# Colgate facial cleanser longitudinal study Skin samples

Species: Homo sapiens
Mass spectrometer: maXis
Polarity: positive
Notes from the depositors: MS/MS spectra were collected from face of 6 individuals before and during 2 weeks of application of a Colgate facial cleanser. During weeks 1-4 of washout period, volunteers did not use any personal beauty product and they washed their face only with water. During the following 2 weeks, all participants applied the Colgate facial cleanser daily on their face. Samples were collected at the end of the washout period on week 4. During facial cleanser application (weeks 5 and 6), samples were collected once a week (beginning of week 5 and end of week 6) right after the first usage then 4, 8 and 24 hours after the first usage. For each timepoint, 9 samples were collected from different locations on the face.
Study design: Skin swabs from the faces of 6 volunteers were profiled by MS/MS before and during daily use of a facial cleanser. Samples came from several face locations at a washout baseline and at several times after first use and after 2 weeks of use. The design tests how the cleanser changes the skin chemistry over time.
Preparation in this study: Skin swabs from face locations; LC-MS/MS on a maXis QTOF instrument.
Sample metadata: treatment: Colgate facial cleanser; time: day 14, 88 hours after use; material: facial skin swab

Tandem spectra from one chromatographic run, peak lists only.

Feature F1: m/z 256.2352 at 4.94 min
# m/z	intensità
93.0691	15
95.0875	26
97.0261	9
108.0889	6
113.0932	12
130.0892	12
135.1122	9
137.1226	13
145.1195	8
147.1081	11
149.1354	5
153.1292	7
154.1411	14
163.1166	58
169.1597	9
181.1235	21
195.2163	13
219.2133	29
227.1264	100
228.1317	43
229.1348	5
237.2227	7
239.2323	16
240.2771	9
254.1379	12
256.2343	11

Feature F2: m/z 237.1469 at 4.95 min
# m/z	intensità
127.1082	17
163.1449	16
165.0910	17
178.1179	4
213.9966	10
219.1714	13
231.0880	13
237.1445	100

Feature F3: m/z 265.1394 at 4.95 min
# m/z	intensità
171.1178	19
173.1285	20
175.1443	32
187.1423	7
265.1408	100

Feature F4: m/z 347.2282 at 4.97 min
# m/z	intensità
129.0870	6
153.0989	7
165.0990	8
191.1046	6
203.1748	4
247.0866	6
247.2016	6
261.1874	5
286.1372	5
308.1243	6
312.1233	8
327.2233	7
344.0789	2
345.1945	4
347.2296	100

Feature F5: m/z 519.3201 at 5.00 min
# m/z	intensità
112.9311	2
135.0810	9
147.0541	13
149.0984	12
161.1293	10
181.0837	9
223.8832	3
232.9199	10
233.0797	9
267.1329	13
267.2042	3
289.1851	7
308.1229	9
317.1083	10
318.1949	9
319.2232	4
328.1451	5
343.2055	6
403.2378	7
417.2462	4
427.9441	7
444.2790	5
445.2065	5
446.3026	8
453.9568	7
476.1205	7
481.2191	8
483.3483	6
490.2341	7
493.2541	5
499.3282	4
517.2475	8
517.3079	16
517.3522	5
517.3903	7
519.3170	100

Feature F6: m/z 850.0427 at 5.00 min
# m/z	intensità
225.1084	6
229.1264	6
246.9214	14
247.9028	7
248.9115	11
250.9113	7
291.1059	6
291.1703	9
296.9823	7
297.0826	9
299.9315	6
308.1852	6
319.9191	6
319.9440	8
328.9594	11
331.2060	7
336.2954	7
340.1577	9
348.0043	6
377.1428	7
387.2032	6
390.2033	7
391.9281	7
393.0640	6
411.9400	6
435.0403	6
451.9498	16
471.9549	6
481.1129	6
549.4029	7
573.2236	6
655.9761	11
675.9869	24
808.0031	100
809.0120	28
832.4205	6

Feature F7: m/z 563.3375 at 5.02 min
# m/z	intensità
123.0389	4
136.0528	7
151.1055	5
177.1232	9
207.1305	7
233.0741	6
233.1191	4
239.1671	7
268.1700	5
275.1571	4
275.1940	10
294.2144	5
297.1139	11
305.1414	4
307.1521	6
319.2239	7
319.6577	8
329.1584	9
330.1911	5
332.0113	5
335.2099	4
337.1027	5
338.2021	4
345.2019	4
354.2135	4
370.1365	8
373.2240	6
375.2224	5
398.1813	7
423.1532	4
461.2614	5
463.2635	4
486.2872	5
561.2835	5
561.3171	4
563.3409	100

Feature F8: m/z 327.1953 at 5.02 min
# m/z	intensità
83.0832	7
98.9792	13
99.0784	14
151.0723	13
174.9912	14
195.0052	8
195.1041	8
212.0466	6
229.1991	7
230.2051	13
238.1497	9
247.2029	27
251.0035	25
252.9977	15
265.2164	9
267.2598	7
288.1495	6
291.1996	9
293.2112	10
294.2155	14
324.0113	5
325.1943	7
327.1959	100

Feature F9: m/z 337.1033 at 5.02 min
# m/z	intensità
89.0440	40
124.0348	33
124.1061	52
143.1058	30
170.1118	71
179.1435	39
185.1313	62
187.1596	58
190.9491	33
203.1801	50
277.2138	33
283.0768	48
297.1093	62
301.2069	22
311.1729	12
317.2283	33
318.2175	28
320.1835	28
321.1693	33
335.1737	41
335.2133	77
335.2951	100

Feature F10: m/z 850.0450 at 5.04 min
# m/z	intensità
131.0830	11
213.1145	7
222.1274	7
226.9975	14
227.9250	7
237.9524	8
250.1102	12
299.9187	7
319.9323	12
320.9453	12
325.1620	9
337.9264	8
341.1710	8
359.1781	8
359.2255	7
367.0925	10
397.2180	8
414.1238	8
449.9560	7
451.2131	8
451.9458	17
509.1979	7
509.3302	9
543.9559	17
563.9706	7
583.9794	14
599.3715	7
629.6732	8
644.3885	7
675.9838	12
807.9170	12
808.0024	100
809.0118	23
812.2673	7
847.4514	9
850.0497	34

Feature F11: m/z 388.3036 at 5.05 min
# m/z	intensità
84.0426	16
149.0918	13
151.0764	18
183.1330	11
275.1306	7
284.1373	17
306.1468	12
307.2067	13
312.2238	16
312.2805	6
320.1048	11
352.2572	17
369.2276	13
369.3599	8
370.2992	16
386.1959	29
388.3044	100

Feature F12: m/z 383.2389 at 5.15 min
# m/z	intensità
147.0841	2
193.1265	2
263.0314	2
293.1319	2
293.2501	2
349.2365	2
363.2171	2
363.2552	2
364.2785	2
381.1988	2
381.2568	39
383.2414	100

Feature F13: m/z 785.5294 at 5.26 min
# m/z	intensità
173.1104	19
179.1239	10
239.1804	17
249.1879	5
268.2616	100
269.2648	37
270.2616	20
360.2261	14
371.2375	18
371.3242	65
372.3141	9
372.3340	9
373.3251	12
374.3317	11
451.2235	15
481.3261	5
499.2106	12
505.3154	10
519.2380	10
538.2881	10
609.2544	8
627.3276	10
668.3848	7
718.5918	5
747.1021	6
748.4078	10
751.3889	13
768.4447	17
782.4169	19
782.4795	20
783.2021	10

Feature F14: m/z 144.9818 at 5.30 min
# m/z	intensità
103.9565	8
121.9650	100
131.9621	19
144.9809	76

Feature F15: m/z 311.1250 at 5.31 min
# m/z	intensità
93.0700	12
119.0825	16
142.9353	10
143.9988	5
149.0528	3
189.1175	14
192.1872	8
195.1355	13
256.1425	12
269.2427	11
279.0602	10
293.2175	19
309.1235	7
309.1839	11
309.2460	5
311.1242	100

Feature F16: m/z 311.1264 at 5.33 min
# m/z	intensità
143.1057	26
179.1738	15
181.1160	13
191.1360	14
193.0845	11
221.2241	11
239.0904	13
253.2508	16
273.1847	25
275.1969	14
277.2368	22
287.8341	9
292.1952	17
293.1976	9
309.1247	8
309.2006	17
311.1230	100

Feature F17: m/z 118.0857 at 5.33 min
# m/z	intensità
105.5198	20
118.0858	100

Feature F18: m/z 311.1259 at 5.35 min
# m/z	intensità
107.0878	16
109.1001	13
116.0398	23
121.1020	12
142.9372	13
177.1571	12
181.1571	12
195.1371	11
207.1164	7
231.0364	12
239.1744	11
273.1927	15
291.2408	10
292.2353	15
309.1989	14
311.1253	100

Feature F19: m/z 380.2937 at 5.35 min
# m/z	intensità
110.0725	20
113.0567	6
130.0889	8
152.0987	2
156.0796	38
165.0607	7
167.1090	5
175.1098	9
181.0820	5
195.1186	7
213.0699	6
213.0878	5
236.1412	8
241.1386	6
250.1118	5
316.2123	5
319.1941	5
321.1969	3
334.2892	6
337.0811	5
360.2117	5
360.2626	6
361.2654	8
376.2052	9
378.0275	4
378.1901	4
378.2977	4
378.7484	3
380.2891	100

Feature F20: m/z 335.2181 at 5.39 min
# m/z	intensità
126.9408	3
163.1037	8
181.0839	3
190.1352	6
199.1060	3
217.1540	6
231.2331	2
249.1508	6
280.2735	3
292.1833	3
296.1162	4
299.1465	6
302.2205	5
307.1949	3
319.2239	3
319.2651	4
333.0583	5
333.2081	5
333.2417	5
335.2154	100

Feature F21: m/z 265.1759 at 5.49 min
# m/z	intensità
97.1038	18
151.1091	9
151.1475	12
179.0947	15
229.1914	10
249.1886	10
265.1782	100

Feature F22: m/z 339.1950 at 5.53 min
# m/z	intensità
85.0383	4
105.0685	3
107.0714	24
111.1136	2
165.1192	3
177.1317	3
180.0250	3
184.1250	3
187.0267	8
251.1548	3
261.2448	4
275.1656	3
277.2176	3
292.1942	1
295.2231	3
305.2178	2
321.2471	2
323.2779	3
337.1043	15
337.1621	3
337.2544	6
337.3121	2
339.1962	100

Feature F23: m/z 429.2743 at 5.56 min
# m/z	intensità
95.0847	11
139.0526	5
140.0537	5
171.0992	5
185.0204	8
193.1236	3
202.1233	6
245.1871	6
251.2039	5
265.2215	4
317.1603	3
348.1511	4
369.3172	5
382.1760	5
384.1282	3
410.3256	3
411.2702	2
412.1973	3
413.2768	3
429.2745	100

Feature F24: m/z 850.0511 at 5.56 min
# m/z	intensità
155.9830	9
187.1135	9
235.1308	5
235.9703	6
237.2208	5
245.9375	5
254.9639	6
269.9347	6
281.0892	5
288.0090	5
311.2009	6
319.9451	6
321.1472	8
335.2137	8
336.0071	5
340.9176	6
341.2291	9
353.9774	5
361.1990	5
403.2365	5
419.1952	5
475.2832	7
500.4675	6
515.3812	6
523.9719	6
543.9564	13
553.3604	6
564.0012	7
635.9622	6
675.9892	22
807.9986	100
809.0105	24
817.5246	5
847.5214	7
848.4052	10
850.0464	29

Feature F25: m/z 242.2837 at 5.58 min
# m/z	intensità
93.0678	9
97.0666	8
101.0580	14
125.0938	11
200.1985	9
205.1289	7
223.1364	7
223.1988	6
225.1146	4
225.1798	17
242.2797	100

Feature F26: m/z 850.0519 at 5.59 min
# m/z	intensità
191.0269	7
203.1779	9
223.1300	7
228.9085	9
229.9194	10
233.1461	7
247.9382	8
262.1774	9
269.1389	7
277.1845	8
282.2653	14
288.9940	7
299.9200	10
299.9426	11
301.2829	7
309.1724	8
317.9500	9
322.1639	8
339.1882	8
342.1435	10
386.3277	7
395.2629	8
433.2566	7
471.9872	9
493.3217	9
523.9573	8
543.9504	15
548.9553	7
609.3152	7
635.9918	10
675.9722	22
677.9674	7
808.0005	100
809.0029	33
847.4749	12
850.0419	40

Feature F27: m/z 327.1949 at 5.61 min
# m/z	intensità
121.0939	43
140.0784	41
140.1105	87
163.1490	50
167.0889	71
199.0504	53
199.1462	51
212.1472	27
237.2149	51
243.2059	29
265.1766	28
271.1641	30
279.2257	45
285.2877	100
289.1833	35
291.1880	45
292.2359	29
307.2244	84
309.1980	59
312.1630	24
325.2334	37

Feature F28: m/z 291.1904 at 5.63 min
# m/z	intensità
81.0732	22
96.0876	30
111.1144	25
175.1489	29
195.0935	24
226.2289	18
257.1920	19
271.2138	12
275.2024	67
275.2672	30
289.1379	30
289.1864	19
291.1890	100

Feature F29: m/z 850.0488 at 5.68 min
# m/z	intensità
245.9380	13
248.9125	6
339.9350	5
451.9505	8
563.9903	5
655.9882	7
675.9947	12
807.9991	100
808.9941	15
850.0516	35

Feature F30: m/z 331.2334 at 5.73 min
# m/z	intensità
90.0538	25
95.0823	16
109.0999	13
121.0966	12
123.1191	14
149.0476	20
157.0836	10
173.1182	14
175.1459	16
201.1426	9
219.2032	12
237.2215	17
238.2314	8
251.1977	15
252.2130	6
253.2084	21
255.2214	15
257.1847	4
265.2156	5
271.2005	100
272.2045	46
272.2230	44
273.2209	11
283.0952	12
285.1251	9
289.1685	4
313.1972	10
329.0933	13
329.1461	19
329.2656	30
331.2379	29

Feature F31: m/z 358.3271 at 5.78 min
# m/z	intensità
95.0857	28
105.0358	30
106.0480	37
121.0981	17
168.1446	14
190.1193	27
197.1506	19
217.1429	100
231.1677	19
273.1310	30
293.2444	13
293.3065	19
303.2361	15
303.2866	15
316.1595	6
320.2141	15
322.3118	74
323.2152	27
323.3070	30
324.3111	16
338.2375	12
340.2791	17
340.3200	54
341.1371	23
354.0642	17
354.8222	5
356.2708	29
356.3560	14
358.3303	39

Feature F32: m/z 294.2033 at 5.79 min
# m/z	intensità
105.0700	2
111.1209	1
123.1134	1
138.1368	2
171.0061	1
173.0126	2
179.0657	2
218.1930	1
219.2062	1
239.1519	1
253.2162	2
255.2264	1
275.1961	4
276.1993	1
277.1731	1
277.2044	1
292.1958	2
294.2031	100

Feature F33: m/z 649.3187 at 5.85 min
# m/z	intensità
239.1279	4
279.2301	6
293.2026	5
297.2388	100
298.2412	26
347.1914	4
377.1983	29
379.2442	5
393.1571	5
503.3125	4
569.4103	6
647.4445	5
649.3213	63

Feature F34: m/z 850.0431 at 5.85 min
# m/z	intensità
141.1001	6
177.1630	6
199.1487	6
213.1464	5
227.1290	4
236.9534	5
246.9208	4
268.9307	7
281.1343	4
299.9348	10
319.9336	5
335.2304	6
343.1487	4
359.9471	4
418.2635	5
421.9812	5
435.1940	4
451.9444	8
460.9835	6
481.3199	4
494.3338	4
510.2819	5
519.3257	4
539.1238	4
631.7332	5
635.9593	5
655.9901	7
675.9827	12
676.9812	5
805.4192	5
807.9977	100
808.9996	9
850.0446	47

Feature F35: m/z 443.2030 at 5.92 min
# m/z	intensità
105.0637	1
142.9372	3
162.1099	4
203.1239	3
247.1599	3
309.1023	4
358.1966	2
363.1383	2
363.3102	24
365.3189	2
367.1404	3
377.2321	1
388.1058	8
400.1819	2
441.2892	4
443.2029	100

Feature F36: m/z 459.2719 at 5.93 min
# m/z	intensità
151.0966	7
236.1482	6
319.2824	100
320.2863	22
363.3131	14
370.1627	4

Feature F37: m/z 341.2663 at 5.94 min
# m/z	intensità
84.0787	10
111.0442	11
147.1126	6
150.1361	9
159.1145	7
163.0392	8
163.0745	6
168.1059	5
193.1574	7
199.1274	13
221.1549	5
240.2785	3
277.2169	5
282.2032	4
289.2451	9
295.2285	9
296.2317	12
314.1682	6
323.2712	8
325.1380	6
325.2729	8
339.1577	10
341.2638	100

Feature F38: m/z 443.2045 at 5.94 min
# m/z	intensità
107.0680	5
177.1130	5
195.1214	14
257.2513	6
363.3088	100
364.3112	17
443.2045	41

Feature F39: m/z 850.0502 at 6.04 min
# m/z	intensità
227.2025	7
236.9567	4
292.9160	4
299.9204	6
385.2926	13
431.9366	6
543.9468	5
563.9819	5
655.9725	6
675.9813	11
808.0037	100
808.9948	20
845.5142	14
846.5217	68
847.5272	38
848.5363	8
850.0460	35

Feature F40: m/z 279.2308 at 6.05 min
# m/z	intensità
81.9716	19
82.0605	13
95.0866	15
105.0656	20
107.0838	12
109.0987	18
117.0675	9
123.1157	11
125.1063	17
127.1454	14
135.1165	16
137.0956	14
137.1347	12
149.0948	26
149.1360	11
150.0880	13
159.1197	23
164.1121	13
165.1245	13
166.0849	9
168.1112	11
173.1292	13
181.1231	14
187.1394	9
191.1439	12
195.1398	22
209.1575	13
219.1765	29
220.2115	12
243.2087	24
245.2370	17
261.2182	28
262.2147	11
263.2381	17
277.2128	28
279.2345	100
